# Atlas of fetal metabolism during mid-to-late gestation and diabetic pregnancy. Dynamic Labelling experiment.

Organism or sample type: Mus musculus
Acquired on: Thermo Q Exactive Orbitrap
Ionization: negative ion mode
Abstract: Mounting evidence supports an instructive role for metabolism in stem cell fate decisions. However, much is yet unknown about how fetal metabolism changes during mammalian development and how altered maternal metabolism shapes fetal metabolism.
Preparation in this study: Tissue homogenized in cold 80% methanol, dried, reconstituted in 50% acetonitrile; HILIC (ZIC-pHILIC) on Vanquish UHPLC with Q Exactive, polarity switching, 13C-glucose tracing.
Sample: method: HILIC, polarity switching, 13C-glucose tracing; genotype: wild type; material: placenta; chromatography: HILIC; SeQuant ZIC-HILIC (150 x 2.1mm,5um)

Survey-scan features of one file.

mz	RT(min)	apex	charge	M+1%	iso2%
160.096	6.14	7.9e5	1	8	-
199.000	6.14	7.4e5	1	7	-
146.081	6.14	7.3e5	1	7	-
198.060	6.14	6.8e5	1	19	-
572.077	6.14	6.4e5	-	-	-
238.935	6.14	6.3e5	-	-	-
201.070	6.14	6.1e5	-	-	-
290.087	6.14	6.1e5	1	12	-
233.005	6.14	5.9e5	-	-	-
87.007	6.14	5.4e5	-	-	-
83.012	6.14	5.2e5	-	-	-
376.847	6.14	5.2e5	1	7	29
197.021	6.14	4.4e5	-	-	-
134.046	6.14	4.3e5	-	-	-
378.922	6.14	3.9e5	-	-	-
226.011	6.14	3.6e5	-	-	-
256.946	6.14	3.6e5	-	-	-
170.044	6.14	3.3e5	-	-	-
300.936	6.14	3.3e5	-	-	-
71.012	6.14	3.0e5	-	-	-
437.023	6.14	2.8e5	-	-	-
542.327	6.14	2.6e5	-	-	-
184.984	6.14	2.5e5	-	-	-
294.902	6.14	2.4e5	-	-	-
138.979	6.14	2.4e5	-	-	-
158.117	6.19	7.3e6	1	7	-
99.044	6.19	1.9e6	1	5	-
142.997	6.19	7.0e5	-	-	-
220.118	6.19	6.1e5	1	9	-
144.101	6.19	5.1e5	-	-	-
292.066	6.19	5.1e5	-	-	-
298.113	6.19	4.6e5	-	-	-
360.105	6.19	4.3e5	1	13	-
79.955	6.19	3.7e5	-	-	-
211.000	6.19	2.4e5	-	-	-
155.010	6.19	2.2e5	-	-	-
260.149	6.19	2.2e5	-	-	-
118.049	6.24	2.4e7	1	4	-
281.020	6.24	2.1e6	-	-	-
74.023	6.24	8.0e5	-	-	-
165.039	6.24	6.4e5	-	-	-
72.008	6.24	5.4e5	-	-	-
128.070	6.24	5.1e5	-	-	-
258.037	6.24	5.1e5	-	-	-
331.070	6.24	4.7e5	-	-	-
401.905	6.24	4.5e5	-	-	-
288.119	6.24	4.3e5	-	-	-
218.006	6.24	3.8e5	-	-	-
265.046	6.24	3.6e5	-	-	-
363.949	6.24	2.8e5	-	-	-
265.991	6.24	2.7e5	-	-	-
279.155	6.24	2.6e5	-	-	-
211.972	6.24	2.3e5	-	-	-
410.125	6.28	4.9e6	-	-	-
285.111	6.28	4.2e6	1	9	3
263.994	6.28	3.5e6	-	-	-
223.962	6.28	3.2e6	-	-	-
448.081	6.28	7.3e5	1	10	-
248.020	6.28	6.6e5	-	-	-
262.014	6.28	5.2e5	-	-	-
123.998	6.28	4.3e5	-	-	-
426.963	6.28	3.9e5	-	-	-
433.111	6.28	3.5e5	-	-	-
283.132	6.28	3.1e5	-	-	-
383.088	6.28	3.1e5	-	-	-
123.990	6.28	3.0e5	-	-	-
482.929	6.28	2.3e5	-	-	-
225.960	6.28	2.3e5	-	-	-
124.006	6.33	4.7e8	1	0	5
286.977	6.33	3.8e7	1	4	13
125.009	6.33	1.0e7	-	-	-
249.021	6.33	6.2e6	-	-	-
179.972	6.33	5.5e6	1	3	6
271.003	6.33	5.1e6	-	-	-
408.146	6.33	3.3e6	-	-	-
125.005	6.33	2.9e6	-	-	-
537.004	6.33	2.0e6	-	-	-
449.946	6.33	1.9e6	-	-	-
574.960	6.33	1.4e6	-	-	-
342.942	6.33	1.4e6	-	-	-
424.888	6.33	1.3e6	-	-	-
202.988	6.33	1.0e6	-	-	-
411.990	6.33	9.3e5	-	-	-
505.912	6.33	9.3e5	-	-	-
106.979	6.33	8.7e5	-	-	-
612.916	6.33	8.1e5	-	-	-
163.998	6.33	7.4e5	-	-	-
251.016	6.33	6.0e5	-	-	-
446.102	6.33	5.6e5	-	-	-
326.969	6.33	5.1e5	-	-	-
272.999	6.33	4.7e5	-	-	-
335.094	6.33	3.4e5	-	-	-
290.970	6.33	3.0e5	-	-	-
344.939	6.33	2.8e5	-	-	-
507.909	6.33	2.7e5	-	-	-
124.001	6.37	2.3e6	-	-	-
261.918	6.37	1.7e6	-	-	-
125.003	6.37	1.4e6	-	-	-
123.999	6.37	8.2e5	-	-	-
320.006	6.37	6.1e5	-	-	-
